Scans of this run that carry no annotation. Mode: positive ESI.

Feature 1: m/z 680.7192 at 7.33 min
MZ: 680.716, 117.091, 175.134, 233.175, 108.087, 115.077, 438.288, 157.122, 186.126, 496.332, 137.107, 447.291, 467.310, 554.374, 87.045, 215.149, 157.105, 166.128
Height: 999, 199, 138, 100, 99, 81, 79, 73, 73, 67, 58, 58, 56, 54, 52, 51, 51, 50

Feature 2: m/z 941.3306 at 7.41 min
MZ: 175.133, 117.091, 157.123, 233.176, 99.081, 115.075, 540.354, 511.338, 453.295, 424.274, 467.307, 395.250, 496.331, 583.393, 627.417, 656.439, 569.380, 525.350
Height: 999, 992, 656, 540, 462, 453, 420, 384, 359, 347, 323, 305, 301, 280, 271, 270, 263, 245

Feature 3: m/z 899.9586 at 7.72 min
MZ: 899.958, 467.307, 117.091, 525.350, 175.133, 554.373, 496.329, 438.290, 583.392, 612.417, 641.436, 467.814, 612.919, 409.268, 157.122, 583.896, 853.588, 233.175
Height: 999, 29, 28, 25, 24, 24, 23, 22, 21, 17, 17, 16, 16, 16, 15, 15, 14, 13

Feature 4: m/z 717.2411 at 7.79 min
MZ: 717.239, 117.091, 175.133, 467.307, 496.332, 554.375, 115.077, 157.122, 233.175, 525.353, 108.086, 409.270, 447.290, 713.736, 186.126, 380.248, 137.108, 438.288
Height: 999, 59, 53, 33, 29, 29, 29, 28, 27, 26, 25, 25, 24, 24, 23, 22, 21, 20

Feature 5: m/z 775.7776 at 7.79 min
MZ: 775.777, 117.091, 175.133, 99.082, 772.525, 157.123, 233.174, 157.104, 525.347, 186.124, 115.078, 467.309, 583.390, 108.086, 409.266, 754.014, 438.293, 554.372
Height: 999, 168, 96, 95, 78, 77, 73, 67, 67, 65, 64, 63, 62, 57, 55, 52, 50, 49

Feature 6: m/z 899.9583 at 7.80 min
MZ: 899.958, 496.331, 554.372, 525.352, 117.092, 467.310, 438.287, 175.134, 612.414, 409.266, 496.830, 583.394, 554.874, 612.917, 670.455, 467.813, 233.174, 583.891
Height: 999, 24, 23, 23, 22, 20, 18, 17, 17, 14, 14, 14, 13, 13, 13, 12, 12, 12

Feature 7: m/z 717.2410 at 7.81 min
MZ: 717.239, 117.091, 175.133, 438.286, 525.350, 233.175, 467.309, 714.232, 713.737, 583.392, 489.316, 157.123, 380.247, 467.812, 641.436, 496.329, 409.266, 447.295
Height: 999, 52, 38, 34, 28, 27, 25, 24, 24, 23, 21, 21, 21, 21, 20, 20, 20, 19

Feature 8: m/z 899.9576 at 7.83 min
MZ: 899.958, 525.351, 117.091, 467.310, 583.392, 554.374, 496.328, 438.288, 612.414, 409.267, 554.873, 583.893, 175.133, 496.833, 641.438, 157.122, 99.081, 795.546
Height: 999, 23, 22, 20, 20, 19, 19, 18, 17, 15, 15, 15, 14, 14, 14, 12, 12, 11

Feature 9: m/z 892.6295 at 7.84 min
MZ: 496.329, 438.288, 467.310, 554.372, 525.351, 583.393, 409.268, 117.091, 612.415, 467.811, 641.435, 175.133, 496.832, 186.124, 380.246, 438.789, 554.873, 612.917
Height: 999, 976, 969, 939, 867, 794, 759, 669, 665, 657, 642, 594, 565, 551, 516, 497, 496, 478

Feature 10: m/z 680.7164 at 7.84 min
MZ: 680.716, 117.091, 496.333, 554.371, 438.289, 583.393, 467.311, 409.268, 525.348, 186.123, 233.174, 175.134, 380.248, 525.852, 447.294, 389.253, 583.890, 505.331
Height: 999, 40, 35, 35, 33, 31, 29, 29, 26, 25, 23, 23, 22, 22, 21, 21, 21, 20

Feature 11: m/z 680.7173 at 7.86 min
MZ: 680.716, 467.312, 117.092, 438.287, 525.351, 554.374, 496.330, 175.132, 409.267, 583.392, 525.850, 447.294, 612.416, 670.460, 554.877, 166.129, 438.796, 186.125
Height: 999, 47, 45, 42, 38, 37, 35, 34, 31, 31, 29, 27, 26, 25, 25, 23, 22, 22

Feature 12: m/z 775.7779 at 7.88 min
MZ: 775.776, 117.092, 175.133, 496.329, 438.292, 233.173, 115.074, 772.523, 612.918, 525.351, 554.372, 438.790, 583.392, 641.435, 108.086, 380.247, 389.249, 754.014
Height: 999, 121, 110, 89, 71, 63, 58, 55, 54, 53, 53, 52, 49, 48, 48, 48, 48, 48

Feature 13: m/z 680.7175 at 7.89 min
MZ: 680.716, 409.267, 525.350, 467.309, 117.092, 496.329, 175.133, 554.870, 438.287, 583.395, 554.373, 641.433, 186.124, 233.175, 583.896, 447.292, 621.415, 505.331
Height: 999, 45, 40, 37, 37, 33, 29, 26, 26, 25, 24, 24, 23, 20, 19, 19, 19, 18

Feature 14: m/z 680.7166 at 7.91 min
MZ: 680.716, 175.132, 117.091, 496.328, 467.310, 554.372, 409.268, 380.246, 438.288, 525.350, 612.417, 583.388, 505.332, 641.437, 677.211, 641.941, 157.123, 233.177
Height: 999, 39, 35, 35, 34, 29, 27, 27, 26, 25, 23, 22, 21, 19, 17, 17, 17, 17

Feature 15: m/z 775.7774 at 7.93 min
MZ: 775.776, 117.090, 772.526, 496.331, 753.767, 554.373, 409.269, 525.349, 175.133, 157.122, 467.309, 233.176, 186.124, 754.010, 115.076, 108.088, 438.288, 431.276
Height: 999, 83, 75, 64, 64, 58, 56, 56, 54, 53, 51, 50, 49, 48, 46, 45, 45, 41

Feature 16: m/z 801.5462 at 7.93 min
MZ: 801.543, 117.091, 157.123, 108.086, 798.546, 175.133, 798.294, 233.176, 797.786, 798.046, 563.371, 186.124, 99.080, 467.309, 115.077, 496.333, 446.284, 583.394
Height: 999, 129, 91, 86, 84, 76, 72, 69, 61, 58, 48, 44, 43, 41, 36, 35, 34, 34

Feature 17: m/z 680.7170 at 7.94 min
MZ: 680.717, 554.375, 117.092, 467.307, 409.269, 175.134, 438.288, 496.330, 447.296, 525.356, 612.414, 380.245, 583.395, 641.434, 467.813, 670.452, 157.123, 496.830
Height: 999, 41, 40, 35, 31, 30, 26, 25, 25, 23, 23, 21, 21, 19, 18, 18, 18, 17

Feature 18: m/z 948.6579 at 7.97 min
MZ: 948.656, 117.091, 900.293, 175.133, 899.959, 496.331, 554.370, 525.354, 157.123, 99.082, 899.628, 115.076, 438.289, 583.393, 467.306, 911.631, 612.413, 511.335
Height: 999, 32, 26, 25, 24, 24, 23, 23, 20, 20, 19, 18, 17, 16, 15, 15, 15, 14

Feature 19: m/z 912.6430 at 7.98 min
MZ: 467.309, 909.962, 583.393, 438.290, 117.091, 525.351, 496.331, 554.369, 409.267, 175.132, 554.875, 525.853, 910.294, 612.409, 380.249, 467.809, 186.124, 233.176
Height: 999, 978, 974, 929, 921, 895, 829, 799, 704, 665, 604, 599, 591, 570, 559, 556, 528, 520

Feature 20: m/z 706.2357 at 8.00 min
MZ: 706.233, 175.133, 117.091, 702.980, 496.334, 467.309, 703.227, 233.175, 702.724, 525.353, 409.268, 612.411, 583.390, 554.372, 186.123, 99.081, 703.486, 157.121
Height: 999, 56, 54, 54, 50, 47, 41, 36, 36, 35, 35, 34, 32, 30, 29, 28, 28, 28

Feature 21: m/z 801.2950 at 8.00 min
MZ: 801.293, 117.092, 798.040, 798.286, 99.082, 175.133, 797.786, 798.545, 797.535, 157.123, 233.174, 496.335, 753.764, 489.318, 798.898, 438.290, 166.127, 313.201
Height: 999, 120, 114, 78, 71, 71, 71, 63, 60, 46, 42, 42, 38, 38, 37, 35, 35, 33

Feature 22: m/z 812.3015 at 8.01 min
MZ: 812.302, 117.091, 809.041, 115.076, 233.174, 157.123, 438.294, 808.793, 809.297, 175.132, 809.548, 99.082, 525.356, 790.540, 467.812, 496.332, 431.277, 808.549
Height: 999, 94, 70, 64, 59, 56, 51, 50, 49, 49, 46, 40, 39, 37, 36, 36, 36, 36

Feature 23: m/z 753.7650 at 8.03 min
MZ: 753.764, 750.759, 175.133, 750.510, 750.260, 438.288, 583.393, 751.009, 117.091, 409.270, 525.355, 186.124, 233.174, 87.045, 467.311, 496.330, 157.123, 439.280
Height: 999, 40, 40, 34, 33, 28, 25, 24, 23, 23, 23, 23, 23, 19, 19, 18, 18, 18

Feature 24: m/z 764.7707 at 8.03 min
MZ: 764.771, 117.090, 496.329, 761.769, 233.177, 115.075, 186.127, 99.080, 175.133, 554.373, 583.399, 761.519, 525.350, 431.280, 467.311, 380.244, 555.375, 157.123
Height: 999, 49, 46, 38, 31, 30, 28, 27, 27, 27, 26, 25, 25, 24, 24, 22, 22, 22

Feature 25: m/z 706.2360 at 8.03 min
MZ: 706.234, 702.976, 117.092, 702.730, 703.227, 233.174, 467.308, 175.132, 554.373, 496.332, 525.351, 115.075, 438.288, 518.850, 547.365, 409.265, 137.106, 157.122
Height: 999, 50, 46, 43, 43, 40, 39, 38, 37, 34, 31, 30, 30, 29, 29, 29, 28, 25

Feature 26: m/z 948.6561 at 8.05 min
MZ: 948.656, 899.957, 900.294, 99.081, 117.092, 175.135, 899.622, 641.439, 496.333, 489.323, 612.412, 554.372, 467.311, 115.076, 453.293, 157.122, 911.635, 900.625
Height: 999, 38, 32, 26, 24, 23, 19, 18, 18, 17, 16, 15, 14, 14, 14, 14, 14, 13

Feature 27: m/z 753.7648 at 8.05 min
MZ: 753.763, 750.511, 117.091, 750.761, 751.013, 186.125, 175.132, 108.086, 438.289, 409.265, 496.326, 233.175, 525.352, 750.262, 115.077, 157.123, 447.296, 215.145
Height: 999, 39, 35, 27, 23, 22, 21, 21, 21, 21, 21, 20, 19, 18, 18, 17, 17, 16

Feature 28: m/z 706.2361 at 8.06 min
MZ: 706.233, 702.984, 702.729, 117.091, 467.313, 175.133, 703.228, 186.124, 525.350, 108.086, 583.392, 438.288, 313.202, 233.175, 380.251, 409.266, 496.331, 703.483
Height: 999, 47, 40, 37, 37, 33, 30, 30, 29, 28, 27, 27, 26, 26, 24, 23, 23, 22

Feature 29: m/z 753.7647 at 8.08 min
MZ: 753.764, 750.761, 117.091, 750.511, 750.259, 438.290, 751.005, 175.133, 583.392, 554.373, 233.175, 186.123, 525.349, 612.416, 467.311, 157.122, 584.386, 460.299
Height: 999, 38, 36, 34, 31, 29, 25, 24, 20, 19, 18, 18, 18, 17, 17, 17, 16, 16

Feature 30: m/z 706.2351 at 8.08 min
MZ: 706.233, 702.980, 703.233, 175.133, 117.091, 496.329, 525.350, 702.727, 703.477, 431.281, 612.417, 583.394, 438.290, 467.308, 380.250, 166.128, 489.324, 554.369
Height: 999, 40, 39, 32, 31, 31, 27, 25, 24, 24, 23, 23, 22, 22, 22, 21, 21, 20

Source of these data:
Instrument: impact HD
Study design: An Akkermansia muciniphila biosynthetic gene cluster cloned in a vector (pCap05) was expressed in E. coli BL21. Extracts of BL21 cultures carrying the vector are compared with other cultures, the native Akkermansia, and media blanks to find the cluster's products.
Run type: blank
Title: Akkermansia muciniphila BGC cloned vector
